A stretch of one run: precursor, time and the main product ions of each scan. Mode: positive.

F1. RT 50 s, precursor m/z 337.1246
high: 98.0121; 105.0711; 164.0695; 177.1052; 191.0373; 204.0119; 223.1133; 291.8486; 321.2936; 329.1815

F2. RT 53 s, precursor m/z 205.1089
high: 188.0704 | mid: 118.0635; 146.0596; 189.0742 | low: 115.0529; 117.0555; 130.0627; 143.0723; 144.0815; 159.0939

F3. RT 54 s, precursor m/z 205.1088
high: 146.0596; 188.0701 | mid: 117.0570; 189.0737 | low: 115.0527; 118.0656; 130.0630; 142.0625; 143.0725; 159.0921

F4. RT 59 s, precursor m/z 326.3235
high: 285.2790 | mid: 267.2687; 286.2826; 303.2906 | low: 103.0747; 109.0957; 125.0987; 125.1309; 149.1312; 304.2898

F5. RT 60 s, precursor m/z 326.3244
high: 285.2782 | mid: 267.2679; 286.2805; 303.2894 | low: 101.0587; 103.0807; 125.1341; 249.2541; 265.2632; 304.2856

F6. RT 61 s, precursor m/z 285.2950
high: 125.0970; 131.1053; 135.1168; 138.1624; 139.1105; 149.1335; 153.1284; 174.1621; 201.1824; 265.2469

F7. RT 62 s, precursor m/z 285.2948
high: 103.0761; 117.0882; 139.1128; 201.1865 | mid: 107.0881; 135.1133; 149.1328; 155.1436; 159.1375; 167.1407

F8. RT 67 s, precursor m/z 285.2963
high: 103.0756; 113.1355; 115.0745; 121.1043; 145.1266; 174.1596; 177.1604; 181.1257; 193.0072; 247.2375

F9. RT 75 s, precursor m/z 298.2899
high: 257.2469 | mid: 135.1161; 239.2379; 258.2489; 275.2580 | low: 95.0850; 103.0740; 123.1192; 240.2342; 276.2556

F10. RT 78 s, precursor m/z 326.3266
high: 285.2784 | mid: 267.2675; 286.2811; 303.2854 | low: 110.1003; 125.0985; 173.1560; 268.2647; 283.1849; 308.2256

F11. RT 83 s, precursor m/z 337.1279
high: 97.1029; 118.0667; 129.0971; 134.9933; 149.0655; 159.0409; 188.0699; 297.0992; 297.9840; 335.1804

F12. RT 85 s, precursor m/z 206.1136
high: 188.0702 | mid: 146.0588; 189.0747 | low: 115.0535; 117.0568; 118.0638; 130.0638; 143.0732; 144.0800; 159.0928

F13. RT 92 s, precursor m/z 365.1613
high: 97.9924; 181.0213; 182.0767; 201.1143; 205.1066; 243.0258; 325.0284; 359.6772

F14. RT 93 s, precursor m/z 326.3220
high: 285.2796 | mid: 267.2661; 268.2765; 286.2833; 303.2905 | low: 97.0637; 123.1151; 125.0941; 173.1587; 195.1704

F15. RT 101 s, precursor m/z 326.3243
high: 285.2774 | mid: 286.2800; 303.2880; 304.2856 | low: 109.1023; 111.1166; 149.1311; 173.1562; 267.2669; 287.2827

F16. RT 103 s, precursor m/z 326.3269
high: 285.2788 | mid: 267.2675; 286.2818; 303.2921 | low: 123.1142; 134.9726; 166.0851; 199.0644; 223.0511; 249.2599

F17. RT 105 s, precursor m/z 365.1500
high: 110.0712; 136.0626; 183.0976; 206.0873; 257.1063; 269.0596; 299.0833; 305.1653; 341.0019

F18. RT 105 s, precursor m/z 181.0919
high: 91.0494; 97.9681; 135.0788; 141.9600; 141.9837; 159.9700; 162.9484; 163.1388; 179.0684 | mid: 105.0322

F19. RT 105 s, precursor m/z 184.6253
high: 183.0992 | mid: 97.9672 | low: 109.0411; 141.9577; 143.9621; 149.0898; 151.0724; 151.1140; 162.1196; 165.0552

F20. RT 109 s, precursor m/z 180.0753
high: 105.0329 | mid: 134.9980 | low: 99.0759; 106.0355; 107.0819; 113.9660; 125.0542; 132.8513; 155.0646; 163.9424

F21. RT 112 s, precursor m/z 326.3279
high: 285.2787 | mid: 250.2635; 267.2668; 286.2787; 303.2911 | low: 103.0713; 123.1190; 269.0011; 304.2947; 309.1691

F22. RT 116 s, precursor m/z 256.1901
high: 133.0846; 239.1480 | mid: 109.1013; 117.0909; 134.0900; 177.1122; 195.1205; 219.2121; 240.1515 | low: 103.0744

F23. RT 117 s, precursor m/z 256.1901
high: 133.0848; 239.1486 | mid: 151.0952; 195.1214 | low: 103.0751; 111.0831; 143.1065; 177.1122; 240.1244; 240.1528

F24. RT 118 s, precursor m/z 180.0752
high: 105.0331 | mid: 106.0336 | low: 97.9668; 122.0333; 132.0687; 150.0113; 157.0340; 165.0555; 168.0431; 180.0725

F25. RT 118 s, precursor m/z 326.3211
high: 285.2774 | mid: 267.2668; 268.2659; 286.2805; 303.2861 | low: 97.0657; 123.1163; 201.1834; 218.0347; 286.9951

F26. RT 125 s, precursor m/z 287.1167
high: 270.0735; 285.2786 | mid: 112.0848; 113.0594; 163.1465; 173.1509; 199.1120; 216.2038; 239.0196; 269.0858

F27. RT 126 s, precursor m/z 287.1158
high: 99.0818; 123.0429; 131.1086; 163.1464; 169.0559; 270.0758; 285.2782 | mid: 109.1004; 120.0821; 285.1811

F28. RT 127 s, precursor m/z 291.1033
high: 123.0440; 139.0389 | mid: 140.0426; 147.0438; 165.0549; 207.0639 | low: 136.0771; 148.0466; 166.0563; 273.0761

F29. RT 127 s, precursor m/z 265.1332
high: 130.0489 | mid: 91.0539; 129.0654; 136.0748; 147.0761 | low: 103.0571; 116.0704; 120.0793; 220.1145; 247.1057

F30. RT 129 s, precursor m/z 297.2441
high: 133.0855; 283.1747 | mid: 117.0908; 149.1166; 177.1116; 239.1487; 257.2487 | low: 136.0784; 195.1255; 258.2507

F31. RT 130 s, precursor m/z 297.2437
high: 133.0862; 283.1745 | mid: 149.1165; 177.1128; 257.2474 | low: 117.0922; 151.0930; 195.1224; 221.1370; 239.1478

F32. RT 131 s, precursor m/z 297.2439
high: 133.0862; 283.1754 | mid: 149.1179; 177.1120 | low: 131.1065; 195.1224; 221.1384; 239.1465; 257.2481

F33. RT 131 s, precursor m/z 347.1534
high: 185.0804 | mid: 111.0418; 125.0601; 127.0363; 139.0390; 153.0535; 154.0594; 186.0854 | low: 95.0143; 221.0484

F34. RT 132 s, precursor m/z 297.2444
high: 133.0864; 149.1159; 257.2469; 283.1750 | mid: 109.1013; 117.0905; 131.1050; 177.1113; 221.1376; 275.2596

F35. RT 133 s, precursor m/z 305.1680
high: 137.0592 | mid: 155.1215; 273.1060 | low: 138.0600; 153.0780; 160.1365; 185.1155; 228.1244; 243.0973; 302.9364

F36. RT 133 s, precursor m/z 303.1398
high: 122.0368; 137.0593 | mid: 94.0431; 136.0736; 138.0653; 139.0613; 170.0724; 241.0797; 273.1108; 285.1085

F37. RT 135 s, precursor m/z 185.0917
high: 153.0547; 154.0620 | mid: 109.0675; 125.0600; 139.0410; 141.0906; 151.0757; 163.9407 | low: 105.9329; 111.0427

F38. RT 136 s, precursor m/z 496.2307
high: 185.0801 | mid: 125.0613; 150.0795; 153.0562; 154.0621; 209.0804; 227.0897; 281.1003; 282.1021; 317.1237

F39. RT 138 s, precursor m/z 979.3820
high: 501.1564 | mid: 502.1600; 503.1638 | low: 185.0807; 227.0849; 281.1012; 317.1212; 498.1408; 550.7385; 737.2610

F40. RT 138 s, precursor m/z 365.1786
high: 95.0528; 106.0413; 111.0432; 121.0640; 167.0706; 179.0712; 255.1558; 268.0757; 279.0782; 363.1654

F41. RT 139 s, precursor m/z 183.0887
high: 100.9903; 105.0364; 135.0471; 139.0530; 145.0162; 159.9677; 161.0674; 167.1114; 181.0462; 181.0835

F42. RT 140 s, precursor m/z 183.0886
high: 126.0430; 139.0332; 145.0154; 163.0295; 181.0837 | mid: 100.9931; 151.0089; 161.0646; 162.0122; 181.0474

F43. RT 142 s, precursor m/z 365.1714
high: 363.1617 | mid: 101.0387; 178.0166; 202.0177; 237.0932; 255.1685; 286.1470; 322.1424; 330.1454; 343.1162

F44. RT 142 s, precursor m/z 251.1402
high: 177.0553 | mid: 121.0645; 138.0891; 139.0988; 145.0298; 160.0254; 170.0594; 206.0332; 207.1391; 208.0443

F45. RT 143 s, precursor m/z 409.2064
high: 120.0831; 151.0749; 160.1059; 163.0602; 164.1154; 172.1008; 214.1215; 227.1494; 365.2415; 400.8392

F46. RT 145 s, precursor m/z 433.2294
high: 109.0661; 167.0653; 209.0793; 228.9390; 251.1265; 289.1584; 375.1259; 411.1225; 418.2140; 431.0713

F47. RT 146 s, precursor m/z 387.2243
high: 207.1379; 371.2276; 372.2310 | mid: 123.0793; 133.0851; 149.0985; 161.1303; 177.1128; 189.1272; 208.1407

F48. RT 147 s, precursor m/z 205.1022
high: 187.0942 | mid: 123.0789; 141.0895; 145.0127; 161.0644; 163.0265; 169.0846; 171.1061; 181.0399; 203.1409

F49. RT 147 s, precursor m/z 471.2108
high: 283.1112; 283.1520; 284.1592; 320.1077; 400.1823; 405.0932; 455.2426; 468.2497; 469.1648 | mid: 345.2108

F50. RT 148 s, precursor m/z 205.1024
high: 100.9875; 123.0809; 145.0169; 163.0267; 163.9380; 187.0964; 189.0420 | mid: 126.0459; 171.0996; 186.9560

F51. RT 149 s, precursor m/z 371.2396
high: 133.0857 | mid: 177.1105; 178.1160; 221.1391; 327.1991; 369.1354 | low: 134.0905; 195.1189; 222.1373; 328.2083

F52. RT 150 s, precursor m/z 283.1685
high: 251.0869; 281.1363 | mid: 97.0657; 103.0729; 115.0545; 158.9984; 163.0830; 245.2160; 260.0957; 265.1425

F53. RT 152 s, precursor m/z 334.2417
high: 215.1281 | mid: 149.0599; 199.1299; 216.1309; 217.1438 | low: 110.0753; 150.0652; 173.1273; 213.0842; 332.2144

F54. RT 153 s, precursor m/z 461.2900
high: 129.1030; 185.1654; 213.1593 | mid: 130.0680; 155.0794; 159.0919; 201.1234; 238.1163; 360.2194; 456.5151

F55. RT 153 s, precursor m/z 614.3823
high: 185.1614; 196.0742; 200.9707; 210.1673; 213.1607; 267.1696; 337.1119; 526.2785; 528.7535; 548.2684

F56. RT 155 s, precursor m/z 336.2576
high: 217.1441 | mid: 120.0799; 155.0991; 156.0638; 199.1340; 215.1304; 218.1487; 236.0900; 319.2335; 334.2201

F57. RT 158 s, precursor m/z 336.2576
high: 217.1423 | mid: 199.1334; 218.1485 | low: 102.9622; 128.0802; 153.1123; 155.1061; 173.1180; 272.1271; 318.2219

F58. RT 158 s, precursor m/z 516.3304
high: 499.2740 | mid: 500.2745 | low: 120.0733; 133.0868; 177.1104; 261.1356; 305.1592; 411.2239; 501.2751; 502.2801

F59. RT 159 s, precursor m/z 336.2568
high: 199.1297; 217.1425 | mid: 91.0524; 93.0706; 109.1013; 123.0346; 188.1601; 200.1357; 231.0463; 334.2254

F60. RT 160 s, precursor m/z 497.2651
high: 132.1016; 203.1399; 234.0235; 237.1330; 265.1476; 383.6606; 467.1681; 477.1995; 482.2071; 492.9583

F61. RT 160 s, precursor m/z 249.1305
high: 100.9928; 161.0656; 169.0886; 175.0621; 183.0793; 185.0462; 189.0430; 217.1425; 233.0713; 234.0770

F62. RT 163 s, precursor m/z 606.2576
high: 129.1010; 140.0549; 199.1093; 257.1383; 295.1357; 297.1519; 335.1860; 337.1017; 343.1643; 604.2426

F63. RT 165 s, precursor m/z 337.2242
high: 95.0509; 131.0539; 132.1030; 171.1110; 185.1272; 231.1460; 270.1270; 295.1461; 321.1689; 331.1866

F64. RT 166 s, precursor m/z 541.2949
high: 120.0842; 181.0514; 219.1013; 237.1187; 305.1374; 337.1041; 480.4868 | mid: 169.0471; 227.1642; 539.5095

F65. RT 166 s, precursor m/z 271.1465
high: 115.0104; 121.0841; 139.0495; 163.0245; 166.0772; 188.1001; 189.0447; 233.0699; 249.1134; 255.0731

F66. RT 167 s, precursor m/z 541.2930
high: 138.0339; 181.0475; 281.1326; 283.1515; 289.1005; 337.1004; 337.1504; 379.1950; 389.0728; 539.2714

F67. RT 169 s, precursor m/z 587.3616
high: 133.0856; 155.0706; 177.1116; 181.0481; 283.1798; 349.1810 | mid: 221.1400; 393.2137; 437.2440; 544.2977

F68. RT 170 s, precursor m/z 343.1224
high: 181.0495 | mid: 163.0742; 182.0540; 199.0604; 325.0909 | low: 97.0293; 105.0331; 140.0462; 145.0481; 153.0543

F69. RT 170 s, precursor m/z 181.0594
high: 91.0524; 108.0218; 123.0074; 149.0436; 149.0606; 153.0533; 154.0560 | mid: 109.0618; 110.0366; 140.9502

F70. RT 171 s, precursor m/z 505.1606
high: 119.0126; 147.0407; 181.0527; 200.0303; 240.0996; 265.1215; 275.0276; 337.1066; 366.1956; 502.1253

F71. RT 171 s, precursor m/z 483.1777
high: 181.0491 | mid: 182.0529; 199.0623; 231.0644; 325.0918 | low: 137.0561; 138.0315; 140.0469; 177.0567; 481.2550

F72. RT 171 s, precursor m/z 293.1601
high: 161.0596; 174.0702; 183.0787; 233.0728; 238.0890; 267.0771; 274.1665; 277.0940; 278.1753; 285.1603

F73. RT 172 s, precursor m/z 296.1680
high: 239.2354; 257.2472; 294.1446 | mid: 133.0649; 133.1006; 188.0974; 234.0781; 266.0610; 275.2494; 285.1607

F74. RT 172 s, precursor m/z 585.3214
high: 129.1015; 133.0277; 182.0579; 241.0771; 293.1396; 323.1452; 427.2156; 527.8117; 582.2407; 583.2809

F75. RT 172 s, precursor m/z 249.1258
high: 115.0544; 116.0639; 117.0685; 128.0619; 143.0492; 152.0636; 160.0906; 187.0714; 189.0939; 231.1014

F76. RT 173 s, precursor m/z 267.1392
high: 249.1111 | mid: 116.0616; 128.0608; 250.1184; 265.1418 | low: 115.0523; 141.0683; 237.1083; 239.1392; 251.1169

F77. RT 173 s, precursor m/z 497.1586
high: 181.0495 | mid: 153.0534; 182.0525; 199.0595; 325.0917; 343.1004 | low: 140.0451; 183.0509; 326.0883; 344.1085

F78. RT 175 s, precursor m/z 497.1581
high: 181.0494 | mid: 153.0519; 167.0712; 182.0526; 199.0588; 267.1549; 325.0917; 343.0993 | low: 171.0746; 337.1021

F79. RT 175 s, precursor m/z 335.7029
high: 327.1703 | mid: 123.1141; 164.0746; 185.1154; 186.0912; 196.1075; 274.1388; 316.1809; 327.6699; 333.2375

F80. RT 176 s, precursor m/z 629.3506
high: 229.1537; 307.9811; 369.1330; 448.2574; 509.9415; 553.9618; 570.3562; 592.2712; 616.8389; 626.3112

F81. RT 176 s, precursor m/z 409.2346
high: 247.0848 | mid: 131.0387; 147.0309; 265.0955; 363.2091 | low: 113.0296; 121.0833; 165.0398; 248.0924; 364.2120

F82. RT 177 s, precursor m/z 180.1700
high: 107.0694; 163.1326 | mid: 101.0957; 154.0755; 164.1357 | low: 108.0739; 110.0481; 126.0423; 128.0572; 163.0284

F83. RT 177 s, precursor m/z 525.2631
high: 137.0584; 327.1594 | mid: 143.0849; 163.0762; 181.0483; 295.1324; 328.1620; 343.1020; 345.1703; 365.1325

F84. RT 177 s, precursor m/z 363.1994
high: 137.0603; 163.0757 | mid: 133.0656; 138.0613; 143.0843; 189.0885; 203.1032; 282.0946; 295.1325; 327.1570

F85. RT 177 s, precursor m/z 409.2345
high: 247.0848 | mid: 113.0288; 147.0317; 149.0529; 170.0552; 237.1029; 248.0899; 265.0956; 363.2041; 407.2025

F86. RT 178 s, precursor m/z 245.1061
high: 115.0536; 170.0599 | mid: 125.0960; 171.0633; 171.1015; 189.1129; 227.1300 | low: 116.0573; 141.0873; 201.0818

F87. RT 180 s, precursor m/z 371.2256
high: 133.1011; 137.0956; 191.1440; 209.1523 | mid: 122.0725; 134.1039; 149.1337; 192.1460; 369.2282 | low: 91.0555

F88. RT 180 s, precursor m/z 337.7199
high: 329.1865 | mid: 133.0848; 177.1102; 210.1142; 318.1947; 318.6991; 329.6899 | low: 188.1038; 189.0479; 326.7078

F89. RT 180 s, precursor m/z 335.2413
high: 318.1969; 329.1865 | mid: 133.0847; 221.1353; 232.1296; 254.1418; 318.6965; 326.7071; 327.2093; 329.6898

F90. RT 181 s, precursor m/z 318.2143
high: 133.0872; 177.1117; 199.1262; 221.1370 | mid: 89.0601; 124.0818; 150.0600; 155.0989; 168.1065; 243.1514

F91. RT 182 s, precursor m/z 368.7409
high: 236.1381; 360.2044; 360.7088 | mid: 133.0847; 173.0807; 177.1123; 218.1286; 241.1328; 285.1640; 367.2084

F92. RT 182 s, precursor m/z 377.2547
high: 360.2060; 368.7199; 371.1990 | mid: 177.0895; 261.1299; 349.1862; 360.7102; 361.2104; 369.2212; 371.7009

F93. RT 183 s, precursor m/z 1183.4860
high: 603.2054 | mid: 604.2064; 605.2108 | low: 205.0846; 265.1069; 419.1725; 420.1717; 441.1524; 598.2471

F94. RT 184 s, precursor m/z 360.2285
high: 351.1996; 351.7007 | mid: 105.0340; 163.0744; 166.0924; 188.1026; 219.1208; 340.2068; 340.7130; 352.2055

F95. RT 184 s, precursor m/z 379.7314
high: 248.1393 | mid: 249.1418; 368.7206; 371.1943; 371.6974 | low: 252.1270; 274.1377; 303.1393; 360.2079; 372.1990

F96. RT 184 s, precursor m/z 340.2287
high: 133.0854; 177.1118; 199.1247; 221.1384 | mid: 102.0659; 155.0981; 163.0750; 243.1497; 265.1644 | low: 146.0948

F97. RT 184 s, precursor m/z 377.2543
high: 171.1015; 189.1107; 248.1390 | mid: 125.0977; 150.0662; 216.1021; 233.1269; 360.2111; 371.1949; 375.2016

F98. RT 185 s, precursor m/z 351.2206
high: 133.0858; 340.2098; 340.7109 | mid: 166.0890; 177.1127; 188.1022; 210.1180; 221.1387; 232.1303; 254.1424

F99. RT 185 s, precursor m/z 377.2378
high: 171.1012; 189.1119 | mid: 125.0941; 150.0635; 172.1059; 190.1161; 248.1397 | low: 97.1016; 135.0810; 143.1063

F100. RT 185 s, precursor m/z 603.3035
high: 227.0583; 245.0701; 415.1643 | mid: 209.0499; 263.0807; 416.1668 | low: 171.0314; 210.0498; 417.1698; 601.3515

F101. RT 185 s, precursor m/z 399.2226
high: 211.0938 | low: 185.1126; 212.0974; 213.1015; 259.0627; 296.1506; 383.1654; 396.1997; 397.1971; 397.2288

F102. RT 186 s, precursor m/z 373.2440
high: 193.1581; 211.1699 | mid: 109.1002; 119.0858; 135.1167; 175.1475; 191.1403 | low: 137.0950; 185.1160; 212.1714

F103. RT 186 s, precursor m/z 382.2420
high: 111.0422; 133.0863; 177.1115; 211.0949; 219.1200; 221.1368; 239.1503; 241.1351; 248.1385; 263.1489

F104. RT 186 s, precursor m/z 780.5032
high: 763.4278 | mid: 219.1162; 221.1391; 349.1827; 481.2511; 745.4232; 764.4355; 765.4277 | low: 525.2917; 655.6908

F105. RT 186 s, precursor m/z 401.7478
high: 393.2103 | mid: 133.0852; 296.1546; 382.2186; 382.7216; 390.7309; 391.2315; 393.7144 | low: 303.1387; 394.2169

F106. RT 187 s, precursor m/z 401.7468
high: 393.2105; 393.7129 | mid: 133.0850; 177.1122; 230.1172; 382.2164; 382.7192; 390.7358; 391.2343; 394.2144

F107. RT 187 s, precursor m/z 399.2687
high: 390.7355; 393.2101; 393.7115 | mid: 217.0860; 382.2184; 382.7193; 391.2345; 391.7366 | low: 112.0490; 139.0964

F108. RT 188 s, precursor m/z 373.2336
high: 133.0859; 177.1122; 362.2232; 362.7238 | mid: 188.1033; 199.1248; 210.1154; 221.1395; 232.1280; 371.2343

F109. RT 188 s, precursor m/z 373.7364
high: 133.0860; 177.1108; 188.1021; 210.1155; 221.1391; 232.1281; 254.1411; 362.7259; 363.2288 | mid: 166.0904

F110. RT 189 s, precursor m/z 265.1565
high: 147.0046; 155.1042; 177.0921; 194.0777; 203.0873; 205.0840; 209.1187; 229.1495; 231.1452; 249.1445

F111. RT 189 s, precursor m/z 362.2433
high: 133.0857; 163.0749; 177.1113; 199.1252; 221.1377 | mid: 105.0323; 124.0804; 155.0966; 178.1179; 243.1550

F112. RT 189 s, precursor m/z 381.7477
high: 373.2115; 373.7143 | mid: 133.0860; 166.0876; 243.1500; 298.1696; 362.2204; 362.7179; 370.7367; 374.2222

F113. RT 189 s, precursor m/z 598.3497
high: 171.1514; 199.1427; 256.1410; 499.2505; 499.7589 | mid: 172.1504; 261.1260; 284.1356; 551.2903; 596.3363

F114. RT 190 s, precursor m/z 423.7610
high: 412.7450; 415.2244; 415.7261 | mid: 305.1833; 404.2318; 404.7353; 413.2459; 413.7481; 416.2258 | low: 421.2630

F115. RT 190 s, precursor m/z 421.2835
high: 412.7481; 415.2251; 415.7249 | mid: 404.2331; 413.2475; 413.7453 | low: 133.0838; 285.1612; 404.7351; 416.2260

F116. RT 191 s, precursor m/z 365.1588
high: 167.0730; 243.1584; 362.2571; 363.2076; 363.2580 | mid: 157.0813; 183.0627; 185.0939; 218.0817; 349.1714

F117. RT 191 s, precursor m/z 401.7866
high: 384.2354; 392.7480; 395.2276; 395.7276 | mid: 133.0862; 177.1125; 232.1295; 384.7357; 393.2482; 393.7517

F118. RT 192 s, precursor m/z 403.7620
high: 395.2270; 395.7282 | mid: 133.0855; 177.1120; 384.2369; 384.7354; 385.2383; 392.7499; 393.2479; 396.2300

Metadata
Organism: Homo sapiens
Instrument: maXis
Study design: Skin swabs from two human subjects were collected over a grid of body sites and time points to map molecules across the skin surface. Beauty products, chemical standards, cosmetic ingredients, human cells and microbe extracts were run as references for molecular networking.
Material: skin swab
Project: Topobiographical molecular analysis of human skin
